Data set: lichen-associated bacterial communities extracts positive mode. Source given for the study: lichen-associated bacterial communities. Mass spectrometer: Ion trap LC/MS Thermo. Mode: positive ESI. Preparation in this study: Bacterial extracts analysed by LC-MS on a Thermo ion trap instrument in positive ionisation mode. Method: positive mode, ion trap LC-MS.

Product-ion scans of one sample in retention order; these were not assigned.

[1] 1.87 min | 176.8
[65.9 | 29 / 79.0 | 39 / 131.1 | 25 / 134.9 | 87 / 136.0 | 36 / 148.9 | 70 / 150.8 | 54 / 158.9 | 999 / 165.8 | 31 / 176.8 | 839]

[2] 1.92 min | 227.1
[86.0 | 515 / 100.2 | 160 / 112.8 | 32 / 114.1 | 30 / 117.2 | 25 / 117.9 | 67 / 126.9 | 25 / 129.2 | 69 / 142.0 | 28 / 152.9 | 26 / 154.1 | 31 / 157.5 | 97 / 165.0 | 44 / 166.1 | 75 / 170.8 | 48 / 181.0 | 400 / 182.0 | 58 / 183.4 | 22 / 185.0 | 44 / 189.8 | 27 / 191.0 | 41 / 193.6 | 56 / 197.1 | 63 / 198.9 | 651 / 202.7 | 65 / 208.1 | 70 / 209.0 | 999 / 220.4 | 35 / 225.0 | 35]

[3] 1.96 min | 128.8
[82.2 | 35 / 100.9 | 129 / 110.9 | 999 / 128.8 | 118]

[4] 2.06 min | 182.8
[110.9 | 28 / 128.9 | 112 / 141.8 | 258 / 153.0 | 20 / 158.2 | 62 / 159.0 | 117 / 159.7 | 999 / 177.5 | 58 / 182.7 | 103]

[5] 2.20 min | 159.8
[56.9 | 15 / 71.0 | 20 / 72.2 | 38 / 73.0 | 37 / 80.9 | 22 / 88.9 | 270 / 96.9 | 235 / 106.7 | 99 / 107.9 | 41 / 112.0 | 14 / 113.3 | 21 / 114.6 | 331 / 117.2 | 28 / 121.8 | 19 / 124.5 | 33 / 128.8 | 228 / 129.9 | 25 / 131.0 | 272 / 131.9 | 96 / 133.0 | 22 / 134.0 | 34 / 135.8 | 35 / 140.9 | 70 / 141.8 | 378 / 142.5 | 24 / 143.5 | 22 / 146.7 | 542 / 148.6 | 58 / 153.5 | 18 / 157.0 | 121 / 158.2 | 127 / 159.6 | 999]

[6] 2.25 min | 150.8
[127.0 | 91 / 127.7 | 999 / 132.8 | 58 / 144.1 | 26 / 145.5 | 544 / 150.7 | 79]

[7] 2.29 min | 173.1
[54.4 | 80 / 57.1 | 175 / 89.1 | 50 / 95.0 | 213 / 101.2 | 64 / 110.8 | 83 / 116.9 | 166 / 126.0 | 125 / 126.7 | 257 / 129.0 | 287 / 131.1 | 298 / 140.8 | 472 / 142.9 | 153 / 144.5 | 186 / 145.1 | 34 / 148.6 | 129 / 149.7 | 999 / 153.9 | 28 / 154.8 | 883 / 157.1 | 65 / 158.2 | 77 / 159.0 | 36 / 160.0 | 78 / 161.5 | 193 / 162.9 | 94 / 164.3 | 103 / 167.7 | 189 / 168.7 | 81 / 171.6 | 250]

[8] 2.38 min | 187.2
[70.9 | 29 / 89.0 | 43 / 89.9 | 21 / 90.9 | 25 / 104.0 | 22 / 111.8 | 34 / 114.6 | 128 / 118.9 | 34 / 120.1 | 50 / 128.8 | 305 / 129.7 | 91 / 135.9 | 112 / 141.4 | 91 / 142.8 | 177 / 145.7 | 86 / 146.6 | 191 / 148.5 | 59 / 153.7 | 51 / 155.1 | 145 / 158.1 | 27 / 159.1 | 96 / 162.7 | 89 / 163.7 | 999 / 164.8 | 190 / 168.7 | 96 / 169.8 | 47 / 172.7 | 505 / 176.6 | 106 / 181.6 | 925 / 182.7 | 118 / 187.0 | 177]

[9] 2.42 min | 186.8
[68.9 | 32 / 70.8 | 112 / 88.9 | 36 / 111.8 | 49 / 114.8 | 101 / 128.8 | 551 / 131.0 | 70 / 135.7 | 135 / 142.2 | 157 / 143.1 | 128 / 146.5 | 450 / 148.5 | 110 / 153.8 | 217 / 154.8 | 164 / 158.9 | 274 / 159.7 | 135 / 163.7 | 999 / 168.3 | 103 / 169.1 | 36 / 172.9 | 450 / 176.7 | 56 / 180.5 | 57 / 181.6 | 871 / 186.6 | 134]

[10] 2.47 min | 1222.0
[462.8 | 47 / 554.5 | 37 / 645.9 | 86 / 653.9 | 72 / 746.2 | 47 / 766.1 | 113 / 767.4 | 47 / 778.1 | 99 / 878.0 | 257 / 878.9 | 26 / 890.0 | 124 / 978.0 | 253 / 978.7 | 80 / 990.1 | 669 / 1089.9 | 999 / 1090.8 | 273 / 1152.1 | 24 / 1221.9 | 125]

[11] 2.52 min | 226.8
[70.0 | 24 / 85.9 | 282 / 90.8 | 74 / 96.0 | 62 / 100.1 | 23 / 105.1 | 26 / 117.3 | 21 / 136.1 | 25 / 152.9 | 26 / 154.0 | 60 / 157.5 | 72 / 158.8 | 999 / 170.9 | 47 / 180.6 | 52 / 182.0 | 114 / 190.9 | 28 / 195.3 | 47 / 199.0 | 260 / 208.9 | 370 / 210.2 | 26 / 226.7 | 28]

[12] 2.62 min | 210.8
[69.9 | 343 / 71.0 | 65 / 84.9 | 40 / 86.0 | 186 / 97.9 | 49 / 100.6 | 26 / 107.2 | 21 / 110.9 | 119 / 119.1 | 124 / 127.0 | 311 / 137.9 | 113 / 140.8 | 52 / 147.0 | 35 / 152.8 | 39 / 154.8 | 165 / 157.1 | 26 / 166.1 | 53 / 167.1 | 34 / 174.9 | 31 / 180.7 | 21 / 183.0 | 498 / 183.6 | 37 / 186.8 | 40 / 192.2 | 47 / 192.9 | 999 / 194.1 | 180 / 196.0 | 43 / 205.7 | 47 / 210.7 | 32]

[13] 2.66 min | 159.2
[62.9 | 28 / 72.0 | 27 / 73.9 | 24 / 78.9 | 245 / 88.8 | 591 / 90.0 | 22 / 91.1 | 54 / 95.0 | 81 / 96.9 | 190 / 101.8 | 22 / 106.5 | 62 / 108.0 | 251 / 114.0 | 72 / 114.8 | 475 / 115.7 | 135 / 124.7 | 124 / 126.7 | 30 / 128.9 | 819 / 129.8 | 87 / 130.9 | 999 / 133.4 | 241 / 135.5 | 56 / 140.7 | 76 / 141.9 | 33 / 144.2 | 45 / 146.6 | 468 / 147.7 | 43 / 149.2 | 26 / 153.7 | 39]

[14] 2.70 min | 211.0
[68.0 | 33 / 70.0 | 157 / 70.8 | 102 / 85.2 | 29 / 86.0 | 177 / 104.7 | 21 / 109.2 | 41 / 111.0 | 180 / 119.0 | 79 / 120.7 | 31 / 126.3 | 26 / 126.9 | 77 / 128.8 | 24 / 137.9 | 81 / 140.9 | 127 / 147.0 | 46 / 154.9 | 95 / 156.9 | 57 / 165.1 | 34 / 166.9 | 82 / 175.0 | 141 / 182.3 | 88 / 183.1 | 799 / 190.8 | 27 / 191.9 | 107 / 193.0 | 999 / 194.1 | 145 / 211.0 | 27]

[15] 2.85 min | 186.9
[81.1 | 43 / 85.0 | 58 / 88.8 | 60 / 90.0 | 23 / 92.7 | 26 / 99.9 | 71 / 114.8 | 70 / 116.1 | 22 / 128.8 | 340 / 135.9 | 108 / 141.3 | 42 / 142.7 | 41 / 144.3 | 38 / 145.2 | 66 / 145.9 | 61 / 146.7 | 275 / 148.6 | 53 / 151.0 | 33 / 153.8 | 113 / 154.9 | 145 / 158.9 | 130 / 159.9 | 78 / 160.7 | 26 / 161.9 | 89 / 162.7 | 80 / 163.7 | 360 / 169.0 | 40 / 172.9 | 517 / 176.7 | 35 / 181.5 | 999 / 184.8 | 22 / 186.9 | 23]

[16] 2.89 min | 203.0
[81.3 | 45 / 98.9 | 25 / 101.1 | 111 / 110.6 | 157 / 111.9 | 218 / 116.9 | 31 / 118.9 | 30 / 121.1 | 30 / 124.9 | 74 / 128.0 | 90 / 128.8 | 912 / 129.8 | 999 / 130.9 | 56 / 134.9 | 33 / 146.8 | 129 / 147.9 | 160 / 148.9 | 30 / 154.2 | 43 / 158.9 | 29 / 174.9 | 47 / 175.8 | 42 / 183.0 | 41 / 183.9 | 268 / 185.0 | 566 / 188.7 | 22 / 192.3 | 29 / 196.7 | 31 / 201.4 | 33]

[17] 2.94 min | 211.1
[70.0 | 124 / 70.9 | 38 / 86.0 | 327 / 94.0 | 31 / 126.9 | 176 / 128.9 | 77 / 137.0 | 49 / 138.3 | 30 / 141.0 | 107 / 146.9 | 54 / 153.0 | 35 / 154.8 | 77 / 156.8 | 38 / 165.0 | 29 / 165.8 | 30 / 174.9 | 146 / 182.1 | 35 / 183.0 | 389 / 192.9 | 999 / 194.1 | 163]

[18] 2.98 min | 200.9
[110.9 | 124 / 127.1 | 24 / 128.2 | 87 / 128.8 | 999 / 146.7 | 217 / 164.9 | 28 / 170.7 | 20 / 182.9 | 308]

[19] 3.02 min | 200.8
[110.9 | 163 / 127.1 | 32 / 128.0 | 50 / 128.8 | 999 / 145.8 | 22 / 146.8 | 162 / 152.9 | 37 / 182.9 | 321]

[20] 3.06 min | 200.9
[100.9 | 30 / 110.9 | 171 / 127.3 | 26 / 128.8 | 999 / 146.8 | 178 / 164.6 | 28 / 182.9 | 279]

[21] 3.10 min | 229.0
[83.0 | 20 / 100.8 | 73 / 110.9 | 129 / 127.4 | 36 / 128.8 | 567 / 135.3 | 29 / 140.9 | 67 / 146.8 | 584 / 192.9 | 129 / 209.0 | 27 / 209.6 | 22 / 210.9 | 999 / 228.8 | 21]

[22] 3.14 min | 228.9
[70.8 | 57 / 82.7 | 33 / 100.9 | 26 / 110.4 | 44 / 111.1 | 83 / 128.8 | 658 / 140.9 | 129 / 145.4 | 21 / 146.8 | 723 / 156.8 | 26 / 170.6 | 28 / 192.9 | 157 / 200.1 | 38 / 206.3 | 21 / 210.9 | 999 / 228.7 | 52]

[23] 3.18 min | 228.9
[82.7 | 21 / 100.5 | 32 / 110.9 | 147 / 128.9 | 452 / 140.9 | 106 / 146.1 | 56 / 146.8 | 575 / 193.0 | 279 / 209.4 | 23 / 210.0 | 60 / 210.9 | 999]

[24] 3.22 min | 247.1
[92.7 | 57 / 120.2 | 109 / 129.0 | 40 / 136.0 | 109 / 137.1 | 47 / 147.1 | 31 / 156.6 | 49 / 158.7 | 26 / 161.2 | 62 / 172.8 | 47 / 184.8 | 75 / 199.7 | 36 / 202.8 | 109 / 205.0 | 75 / 209.0 | 29 / 210.9 | 40 / 212.6 | 54 / 214.1 | 22 / 218.0 | 124 / 219.0 | 80 / 221.0 | 126 / 222.9 | 163 / 224.6 | 25 / 228.4 | 102 / 229.1 | 376 / 230.0 | 999 / 232.9 | 87 / 234.9 | 58 / 235.6 | 67 / 237.7 | 110 / 238.6 | 21 / 239.2 | 27]

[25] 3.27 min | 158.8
[55.1 | 79 / 70.8 | 144 / 71.7 | 35 / 79.1 | 45 / 81.1 | 56 / 88.8 | 584 / 91.0 | 47 / 96.4 | 127 / 97.1 | 237 / 103.9 | 33 / 106.1 | 185 / 106.9 | 609 / 108.9 | 21 / 114.7 | 393 / 117.0 | 83 / 120.1 | 160 / 124.7 | 999 / 125.8 | 87 / 128.2 | 32 / 128.9 | 749 / 130.0 | 82 / 130.9 | 696 / 132.0 | 66 / 132.8 | 40 / 135.7 | 102 / 139.7 | 61 / 140.8 | 361 / 142.0 | 71 / 144.9 | 102 / 146.6 | 449 / 147.5 | 89 / 148.9 | 102 / 151.2 | 40 / 153.1 | 133 / 153.8 | 61 / 159.0 | 60]

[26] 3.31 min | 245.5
[69.9 | 470 / 97.0 | 136 / 117.0 | 88 / 118.9 | 67 / 120.1 | 999 / 123.2 | 111 / 130.9 | 301 / 135.0 | 65 / 136.7 | 88 / 153.9 | 92 / 157.0 | 54 / 162.2 | 78 / 170.7 | 44 / 173.3 | 97 / 175.1 | 48 / 181.2 | 314 / 183.7 | 165 / 185.1 | 68 / 189.0 | 188 / 200.4 | 72 / 203.0 | 71 / 204.2 | 51 / 208.0 | 51 / 217.0 | 754 / 217.7 | 140 / 221.5 | 321 / 226.1 | 75 / 227.0 | 301 / 227.9 | 405 / 228.8 | 69 / 231.8 | 79 / 232.7 | 724 / 235.5 | 349 / 239.6 | 140 / 243.8 | 112 / 245.6 | 291]

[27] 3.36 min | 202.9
[83.1 | 45 / 101.0 | 30 / 108.6 | 24 / 110.9 | 93 / 111.8 | 92 / 119.7 | 22 / 121.0 | 40 / 127.0 | 34 / 128.1 | 22 / 128.8 | 788 / 129.8 | 999 / 130.9 | 88 / 146.9 | 176 / 147.8 | 159 / 148.7 | 22 / 153.9 | 25 / 155.0 | 24 / 161.1 | 29 / 163.3 | 23 / 172.7 | 21 / 175.1 | 22 / 176.6 | 27 / 178.1 | 21 / 179.8 | 129 / 184.0 | 220 / 184.8 | 193 / 185.5 | 35 / 202.8 | 34]

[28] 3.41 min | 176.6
[135.0 | 123 / 148.1 | 20 / 149.0 | 27 / 158.4 | 71 / 159.0 | 999 / 160.1 | 43 / 176.8 | 636]

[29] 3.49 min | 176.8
[96.8 | 20 / 115.8 | 22 / 119.7 | 25 / 134.9 | 127 / 158.1 | 28 / 159.0 | 999 / 176.8 | 566]

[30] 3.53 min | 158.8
[52.5 | 28 / 54.2 | 32 / 69.1 | 22 / 78.9 | 90 / 81.0 | 114 / 96.8 | 366 / 97.9 | 23 / 106.8 | 97 / 114.8 | 39 / 115.9 | 47 / 117.0 | 129 / 123.0 | 39 / 124.8 | 272 / 129.3 | 54 / 130.9 | 999 / 132.8 | 71 / 135.2 | 63 / 140.9 | 113 / 144.7 | 94 / 147.8 | 45 / 148.7 | 117 / 159.1 | 151]

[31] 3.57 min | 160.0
[78.8 | 41 / 81.0 | 273 / 96.9 | 222 / 114.3 | 25 / 117.0 | 80 / 120.1 | 45 / 122.9 | 52 / 124.6 | 50 / 130.3 | 71 / 131.0 | 999 / 132.6 | 108 / 133.8 | 33 / 134.8 | 37 / 135.5 | 40 / 140.8 | 64 / 141.9 | 623 / 146.7 | 76 / 148.6 | 180 / 150.8 | 86]

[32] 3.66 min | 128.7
[44.0 | 55 / 58.0 | 28 / 72.6 | 23 / 83.0 | 31 / 84.1 | 104 / 89.0 | 24 / 100.9 | 326 / 110.1 | 89 / 110.9 | 999 / 111.9 | 102 / 128.7 | 147]

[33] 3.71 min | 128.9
[44.0 | 48 / 82.0 | 53 / 84.0 | 265 / 101.0 | 380 / 110.9 | 999 / 111.6 | 75 / 115.0 | 26 / 125.5 | 23 / 126.7 | 29 / 128.6 | 236]

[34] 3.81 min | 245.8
[105.1 | 29 / 113.8 | 36 / 118.9 | 97 / 120.1 | 186 / 121.2 | 27 / 148.9 | 36 / 161.0 | 47 / 172.1 | 46 / 181.5 | 31 / 184.9 | 70 / 191.2 | 38 / 199.2 | 50 / 200.0 | 142 / 202.2 | 22 / 203.2 | 28 / 216.0 | 44 / 217.1 | 285 / 218.0 | 178 / 220.1 | 96 / 222.8 | 26 / 226.8 | 166 / 227.7 | 30 / 228.3 | 63 / 228.9 | 999 / 231.4 | 88 / 234.9 | 74]

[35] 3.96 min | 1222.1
[442.9 | 22 / 455.1 | 40 / 553.8 | 29 / 654.0 | 105 / 666.2 | 44 / 746.4 | 44 / 778.1 | 148 / 808.0 | 41 / 858.1 | 83 / 866.1 | 44 / 878.1 | 148 / 890.1 | 152 / 920.0 | 39 / 958.1 | 55 / 970.2 | 35 / 977.9 | 266 / 978.9 | 82 / 990.0 | 741 / 1069.7 | 86 / 1090.0 | 999 / 1091.1 | 150 / 1109.2 | 22 / 1221.8 | 155]

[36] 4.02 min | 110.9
[54.7 | 110 / 82.9 | 999 / 93.1 | 25 / 98.3 | 107]

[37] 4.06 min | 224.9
[87.9 | 90 / 96.1 | 177 / 105.5 | 52 / 112.6 | 45 / 113.9 | 56 / 116.9 | 65 / 119.0 | 64 / 121.0 | 336 / 123.0 | 180 / 141.0 | 376 / 144.3 | 228 / 151.8 | 89 / 163.9 | 676 / 164.9 | 130 / 167.9 | 210 / 168.8 | 59 / 172.7 | 47 / 180.4 | 168 / 181.1 | 999 / 182.3 | 237 / 183.0 | 219 / 184.9 | 242 / 187.0 | 185 / 189.2 | 121 / 193.0 | 162 / 195.6 | 345 / 196.9 | 688 / 201.7 | 183 / 205.9 | 165 / 207.1 | 514 / 208.9 | 43 / 212.5 | 296 / 218.9 | 174]

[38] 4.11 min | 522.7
[174.5 | 366 / 222.9 | 138 / 248.8 | 161 / 262.2 | 122 / 328.9 | 444 / 407.6 | 472 / 435.2 | 410 / 440.9 | 164 / 445.5 | 757 / 449.3 | 129 / 450.5 | 87 / 460.1 | 674 / 466.5 | 512 / 468.6 | 434 / 471.0 | 964 / 481.8 | 742 / 485.2 | 313 / 494.9 | 183 / 503.1 | 997 / 513.1 | 999 / 519.6 | 29]

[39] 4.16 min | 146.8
[73.7 | 50 / 92.1 | 31 / 96.9 | 32 / 105.0 | 35 / 119.0 | 29 / 128.8 | 999 / 135.9 | 75 / 146.7 | 77]

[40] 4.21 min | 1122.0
[512.7 | 65 / 646.0 | 54 / 677.9 | 138 / 766.0 | 74 / 766.9 | 53 / 778.0 | 130 / 878.0 | 194 / 879.0 | 23 / 890.0 | 354 / 990.0 | 999]
